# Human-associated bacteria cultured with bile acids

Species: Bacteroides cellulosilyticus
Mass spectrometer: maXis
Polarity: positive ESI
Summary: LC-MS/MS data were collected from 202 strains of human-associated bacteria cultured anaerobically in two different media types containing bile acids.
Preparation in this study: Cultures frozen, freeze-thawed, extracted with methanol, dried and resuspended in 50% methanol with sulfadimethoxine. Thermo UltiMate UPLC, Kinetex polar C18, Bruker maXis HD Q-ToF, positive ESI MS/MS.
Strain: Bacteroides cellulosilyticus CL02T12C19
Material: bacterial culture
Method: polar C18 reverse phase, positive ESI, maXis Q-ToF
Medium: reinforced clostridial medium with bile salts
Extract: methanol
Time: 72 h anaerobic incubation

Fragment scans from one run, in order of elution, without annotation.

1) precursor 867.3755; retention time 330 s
[80.9466, 4] [90.9768, 4] [217.0815, 4] [264.9392, 5] [437.1914, 5] [453.1676, 100] [454.1688, 23] [455.1751, 10] [456.1609, 6] [529.2560, 4].

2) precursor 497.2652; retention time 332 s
[83.0640, 35] [162.9931, 9] [193.9945, 11] [300.9452, 7] [410.1172, 11] [437.1918, 100] [438.1960, 28] [439.1994, 17] [453.1621, 8] [454.1563, 7].

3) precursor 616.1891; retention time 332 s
[398.9458, 21] [413.9883, 38] [437.1904, 62] [475.9929, 20] [477.9983, 31] [540.0084, 100] [557.1624, 20] [558.0154, 33] [614.1591, 22] [614.1864, 21].

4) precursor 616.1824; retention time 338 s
[128.9546, 24] [205.0512, 16] [369.8975, 15] [455.9861, 17] [540.0043, 39] [543.1375, 15] [555.1460, 17] [557.1678, 79] [558.1673, 32] [616.1787, 100].

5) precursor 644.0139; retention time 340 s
[80.9523, 9] [228.9305, 11] [305.0395, 10] [308.9061, 10] [386.9426, 10] [395.1293, 8] [447.1216, 9] [458.8772, 14] [515.0501, 11] [644.0134, 100].

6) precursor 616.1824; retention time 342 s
[136.0899, 48] [278.8893, 67] [393.9686, 52] [457.9935, 50] [478.0032, 100] [485.1577, 51] [540.0015, 61] [557.1815, 80] [558.0151, 52] [614.1767, 98].

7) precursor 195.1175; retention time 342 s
[77.0411, 11] [86.0405, 8] [91.0511, 9] [107.0495, 64] [108.0538, 16] [116.0050, 11] [121.0274, 8] [135.0456, 100] [136.0455, 22] [137.0399, 11].

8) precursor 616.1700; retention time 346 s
[238.9302, 46] [267.9388, 34] [395.9632, 31] [477.9955, 63] [540.0011, 65] [555.1731, 48] [557.1622, 100] [558.0208, 49] [558.1708, 66] [614.1671, 35].

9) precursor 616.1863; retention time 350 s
[331.9513, 22] [393.9685, 32] [413.9769, 21] [540.0062, 48] [557.1668, 40] [558.0073, 16] [558.1639, 18] [572.1450, 18] [614.1776, 16] [616.1828, 100].

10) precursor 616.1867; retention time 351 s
[292.9125, 27] [353.9625, 22] [393.9703, 25] [413.9756, 24] [477.9926, 50] [539.9573, 29] [540.0037, 100] [557.1741, 56] [558.1639, 34] [559.1677, 29].

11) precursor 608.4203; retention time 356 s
[339.2633, 6] [357.2796, 100] [358.2823, 28] [412.7746, 5] [413.2398, 6] [431.2496, 22] [432.2545, 5] [449.2531, 23] [467.2700, 13] [468.2711, 5].

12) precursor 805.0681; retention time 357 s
[357.2787, 2] [415.2822, 100] [416.2859, 23] [417.2878, 3] [433.2928, 16] [434.2961, 4].

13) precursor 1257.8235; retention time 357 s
[473.2410, 100] [474.2433, 30] [475.2386, 28] [476.2435, 5] [477.2514, 3] [829.5612, 3] [865.5255, 5] [866.5403, 2] [867.5315, 2] [868.5454, 4].

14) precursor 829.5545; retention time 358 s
[184.0758, 4] [415.2797, 19] [433.2948, 4] [437.1922, 37] [437.2648, 100] [438.1959, 6] [438.2670, 40] [439.2747, 12] [825.5508, 6] [829.5594, 31].

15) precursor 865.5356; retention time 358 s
[80.9469, 24] [311.1866, 4] [357.2827, 7] [415.2822, 5] [437.2593, 18] [473.2413, 100] [474.2500, 20] [475.2399, 40] [476.2359, 6] [825.5391, 4].

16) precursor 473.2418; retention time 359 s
[80.9474, 71] [82.9424, 15] [413.2383, 24] [415.2792, 38] [415.3364, 17] [431.2483, 24] [437.2625, 100] [438.2666, 42] [449.2594, 35] [467.2665, 16].

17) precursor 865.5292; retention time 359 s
[80.9488, 13] [82.9461, 6] [135.0014, 5] [437.2578, 9] [438.2685, 12] [473.2424, 100] [474.2468, 15] [475.2428, 25] [476.2350, 14] [823.5406, 4].

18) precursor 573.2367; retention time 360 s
[151.0505, 9] [183.1585, 9] [245.1491, 10] [294.1502, 11] [303.9547, 9] [395.1435, 12] [437.2607, 100] [438.2661, 35] [455.2837, 8] [486.9806, 9].

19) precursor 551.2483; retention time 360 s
[140.0648, 10] [162.9118, 9] [270.8745, 9] [415.2866, 24] [431.2463, 13] [437.2628, 100] [438.2696, 42] [490.2038, 11] [494.0113, 9] [505.2433, 11].

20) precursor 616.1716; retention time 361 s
[164.9288, 10] [219.9701, 11] [415.9754, 15] [427.1967, 11] [437.2604, 18] [540.0082, 20] [557.1649, 71] [558.1631, 18] [614.1809, 17] [616.1805, 100].

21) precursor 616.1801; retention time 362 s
[331.9489, 15] [477.9950, 11] [495.2346, 11] [539.9993, 23] [557.1641, 78] [558.0189, 32] [558.1590, 28] [579.1989, 11] [614.1823, 16] [616.1768, 100].

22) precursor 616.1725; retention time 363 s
[80.9478, 10] [196.9723, 9] [395.9603, 11] [477.9898, 12] [499.1457, 13] [539.9938, 16] [557.1658, 45] [558.0214, 13] [558.1576, 15] [616.1810, 100].

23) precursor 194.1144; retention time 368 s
[77.0394, 5] [83.0876, 7] [91.0531, 5] [107.0491, 46] [123.0820, 9] [124.1137, 8] [135.0446, 100] [136.0467, 18] [178.9173, 7] [194.1119, 8].

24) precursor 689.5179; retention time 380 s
[128.9547, 18] [195.1062, 13] [226.9505, 19] [229.0731, 11] [246.9768, 12] [264.8797, 16] [284.9158, 11] [321.1500, 10] [670.4325, 12] [689.5172, 100].

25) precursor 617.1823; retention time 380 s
[291.9407, 15] [393.9758, 23] [413.9802, 25] [475.9944, 20] [477.9889, 37] [540.0051, 100] [557.1611, 74] [558.0155, 34] [558.1622, 20] [617.1762, 45].

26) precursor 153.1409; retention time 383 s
[96.0709, 8] [105.0450, 8] [107.0889, 11] [111.0927, 9] [123.0791, 9] [125.1077, 25] [135.0311, 7] [145.0766, 8] [145.9812, 8] [153.1379, 100].

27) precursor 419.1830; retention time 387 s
[90.9761, 28] [120.9673, 10] [128.9547, 10] [146.9812, 21] [160.9872, 9] [221.0590, 21] [244.8472, 10] [285.1132, 15] [321.1471, 21] [419.1823, 100].

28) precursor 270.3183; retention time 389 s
[135.1130, 5] [186.2278, 17] [200.8577, 8] [270.3174, 100].

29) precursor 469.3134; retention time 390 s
[95.0864, 8] [128.9568, 9] [146.9688, 8] [165.0193, 9] [184.1731, 13] [200.9501, 22] [278.8221, 7] [302.8611, 10] [342.9448, 7] [469.3130, 100].

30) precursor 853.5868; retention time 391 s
[184.0744, 15] [200.9503, 13] [242.9398, 10] [273.1879, 9] [310.9281, 43] [378.9216, 34] [446.9014, 11] [526.8095, 11] [851.6980, 12] [853.5848, 100].

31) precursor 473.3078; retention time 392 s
[82.9412, 7] [140.9607, 12] [200.9502, 33] [235.9796, 7] [274.9106, 11] [305.2487, 13] [412.2300, 10] [415.3087, 8] [416.3198, 23] [473.3079, 100].

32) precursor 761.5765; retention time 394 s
[161.0015, 9] [184.0738, 26] [226.9554, 24] [292.9076, 10] [304.2374, 7] [375.8818, 8] [388.8495, 10] [694.9780, 8] [759.0431, 10] [761.5735, 100].

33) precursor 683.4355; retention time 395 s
[115.0780, 8] [173.0517, 6] [230.1181, 7] [255.1283, 8] [347.7821, 7] [487.2809, 7] [595.1024, 8] [610.8590, 12] [657.1793, 7] [683.4358, 100].

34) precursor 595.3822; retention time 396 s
[174.9574, 10] [184.8934, 14] [252.8761, 22] [253.2153, 11] [271.1518, 8] [289.1905, 8] [299.0762, 9] [315.1993, 11] [561.4297, 9] [595.3817, 100].

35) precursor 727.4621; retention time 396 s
[216.9481, 13] [226.9519, 12] [252.8791, 11] [271.9603, 12] [302.8484, 11] [320.8689, 16] [391.1505, 13] [542.4644, 11] [555.1893, 12] [727.4597, 100].

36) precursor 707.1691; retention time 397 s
[86.0964, 12] [90.9764, 30] [149.9878, 14] [158.9728, 13] [184.0750, 34] [200.9562, 44] [252.8684, 12] [655.3900, 14] [668.1850, 12] [707.1674, 100].

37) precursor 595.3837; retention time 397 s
[90.9741, 8] [111.0516, 11] [127.0299, 9] [158.9623, 17] [252.8824, 17] [253.8855, 8] [265.9587, 8] [283.2679, 13] [436.8200, 8] [595.3793, 100].

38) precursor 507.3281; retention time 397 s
[156.9869, 10] [171.0586, 8] [180.0761, 10] [185.8949, 9] [253.0412, 11] [268.2644, 8] [293.1770, 9] [471.2684, 9] [504.3567, 8] [507.3277, 100].

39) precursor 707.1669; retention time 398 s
[174.9521, 11] [200.9592, 11] [226.9486, 17] [342.8871, 8] [459.2048, 10] [570.8536, 8] [597.3776, 9] [690.9417, 8] [703.4455, 10] [707.1672, 100].

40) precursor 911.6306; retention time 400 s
[158.9648, 12] [186.8885, 8] [226.9530, 10] [247.0739, 8] [311.8371, 9] [336.9228, 14] [507.0096, 9] [815.4435, 10] [909.6940, 10] [911.6201, 100].

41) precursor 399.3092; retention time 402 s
[128.9589, 5] [184.0740, 11] [184.8866, 6] [188.0710, 6] [204.9803, 6] [274.0132, 8] [299.2410, 5] [352.1756, 6] [397.2657, 5] [399.3063, 100].

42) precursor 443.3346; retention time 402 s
[121.1022, 7] [128.9528, 13] [165.1247, 7] [168.0529, 8] [184.8915, 16] [280.8840, 8] [301.2188, 11] [385.2991, 9] [441.3419, 8] [443.3333, 100].

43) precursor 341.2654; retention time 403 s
[81.0671, 13] [83.0871, 15] [87.0643, 9] [122.0708, 10] [125.0958, 9] [150.1266, 10] [157.1390, 19] [184.8957, 13] [283.2821, 10] [341.2679, 100].

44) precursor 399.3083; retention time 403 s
[81.0699, 5] [165.0879, 5] [184.0703, 8] [184.8898, 5] [243.9174, 4] [277.1858, 5] [297.1838, 4] [311.3089, 6] [379.3099, 4] [399.3057, 100].

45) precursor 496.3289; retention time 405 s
[90.9767, 26] [158.9636, 77] [184.8908, 19] [226.9511, 100] [282.8322, 11] [294.8639, 16] [355.8164, 15] [406.2545, 14] [493.2280, 16] [496.3262, 65].

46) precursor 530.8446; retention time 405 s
[90.9743, 69] [158.9653, 54] [184.8899, 100] [194.1302, 32] [200.9498, 29] [226.9525, 56] [329.2124, 39] [332.0477, 29] [407.7502, 35] [471.2287, 39].

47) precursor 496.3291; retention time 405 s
[90.9765, 92] [158.9635, 94] [207.0751, 12] [223.9157, 10] [224.8853, 11] [226.9522, 100] [279.9353, 12] [355.1947, 11] [468.2828, 11] [496.3250, 62].

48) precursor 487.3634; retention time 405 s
[90.9779, 9] [128.9551, 14] [158.9611, 18] [216.9216, 12] [228.2296, 11] [272.1779, 8] [285.9759, 9] [485.3239, 9] [485.3899, 10] [487.3641, 100].

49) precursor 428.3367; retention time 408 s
[90.9757, 100] [95.0856, 12] [109.1048, 13] [134.1055, 9] [149.0438, 6] [149.1199, 6] [158.9647, 41] [159.0268, 8] [184.8861, 10] [185.8797, 5].

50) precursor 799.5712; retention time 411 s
[90.9762, 24] [184.0739, 86] [215.1409, 16] [226.9516, 44] [321.8723, 20] [323.0648, 13] [355.2628, 100] [356.2699, 23] [388.8447, 20] [456.8437, 14].

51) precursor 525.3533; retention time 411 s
[158.9661, 9] [184.8890, 20] [185.8801, 9] [252.8739, 12] [254.8816, 8] [461.2764, 7] [509.2095, 8] [522.6117, 12] [523.5959, 22] [525.3527, 100].

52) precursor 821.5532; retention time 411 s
[86.0949, 11] [90.9800, 11] [184.0736, 100] [185.0776, 28] [226.9553, 47] [405.3054, 9] [420.8949, 10] [503.6571, 9] [598.8649, 9] [821.5537, 72].

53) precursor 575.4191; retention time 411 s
[82.9452, 8] [158.9670, 22] [184.8866, 10] [195.0780, 8] [200.9544, 25] [221.0776, 10] [226.9556, 14] [530.4803, 9] [573.5132, 11] [575.4139, 100].

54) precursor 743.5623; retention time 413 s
[158.9666, 16] [200.9521, 72] [201.9514, 9] [226.9519, 20] [264.9267, 21] [336.9295, 51] [472.7507, 10] [472.9001, 9] [739.7753, 11] [743.5656, 100].

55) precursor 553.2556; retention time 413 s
[184.8942, 7] [216.9285, 5] [243.1195, 5] [284.8126, 4] [420.1802, 9] [437.2677, 13] [471.1169, 4] [550.6292, 17] [551.6277, 18] [553.2575, 100].

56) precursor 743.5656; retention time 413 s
[83.0843, 6] [90.9770, 11] [158.9636, 9] [200.9521, 70] [336.9290, 34] [346.2412, 7] [404.9148, 11] [499.1798, 7] [708.4576, 6] [743.5657, 100].

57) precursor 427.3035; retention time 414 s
[90.9764, 100] [99.0456, 13] [123.9422, 9] [158.9654, 76] [184.8994, 21] [226.9470, 41] [252.8771, 13] [301.2087, 11] [372.1575, 9] [427.3047, 71].

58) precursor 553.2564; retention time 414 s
[133.1023, 3] [158.9662, 4] [226.9486, 5] [257.1089, 2] [284.8148, 3] [419.1813, 11] [437.2335, 3] [550.6304, 18] [551.6351, 6] [553.2574, 100].

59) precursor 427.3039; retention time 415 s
[90.9767, 58] [154.9867, 9] [158.9640, 38] [167.9909, 10] [184.8880, 21] [226.9515, 20] [301.1393, 21] [307.1764, 9] [329.1756, 9] [427.3060, 100].

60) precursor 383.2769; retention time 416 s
[88.9993, 11] [91.0560, 8] [95.0059, 8] [125.1064, 11] [130.9582, 8] [158.0981, 9] [229.1930, 12] [283.1099, 8] [381.1459, 9] [383.2739, 100].

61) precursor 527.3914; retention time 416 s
[90.9763, 4] [158.9624, 3] [184.8900, 11] [212.0624, 2] [252.8786, 3] [320.8638, 2] [373.2630, 2] [460.2999, 2] [525.3558, 3] [527.3914, 100].

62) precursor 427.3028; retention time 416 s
[90.9764, 90] [158.9651, 100] [184.8895, 24] [185.8889, 9] [198.9929, 7] [226.9502, 68] [317.1181, 9] [385.3153, 9] [425.2904, 60] [427.2995, 66].

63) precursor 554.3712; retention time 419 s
[158.9680, 14] [216.9236, 32] [226.9548, 28] [283.2736, 12] [311.2994, 17] [551.6273, 14] [551.8215, 7] [552.3242, 6] [552.5679, 8] [554.3759, 100].

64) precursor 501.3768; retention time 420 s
[90.9769, 64] [158.9648, 69] [163.0004, 4] [184.8884, 23] [226.9504, 25] [252.8764, 16] [415.1876, 4] [435.2347, 7] [453.2600, 4] [501.3764, 100].

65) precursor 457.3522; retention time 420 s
[161.0138, 4] [161.1048, 7] [184.8852, 22] [186.8814, 4] [186.9933, 4] [252.8764, 4] [255.8835, 8] [390.1966, 4] [455.3380, 14] [457.3506, 100].

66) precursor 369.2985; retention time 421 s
[86.0611, 5] [124.9364, 5] [132.1040, 4] [184.8902, 12] [185.8905, 6] [214.9839, 5] [225.0743, 8] [285.0133, 6] [355.0760, 4] [369.3002, 100].

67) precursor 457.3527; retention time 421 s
[184.8904, 19] [185.8876, 8] [253.8793, 9] [328.1696, 5] [377.2899, 5] [382.1575, 5] [436.2359, 5] [455.2716, 5] [455.3335, 9] [457.3546, 100].
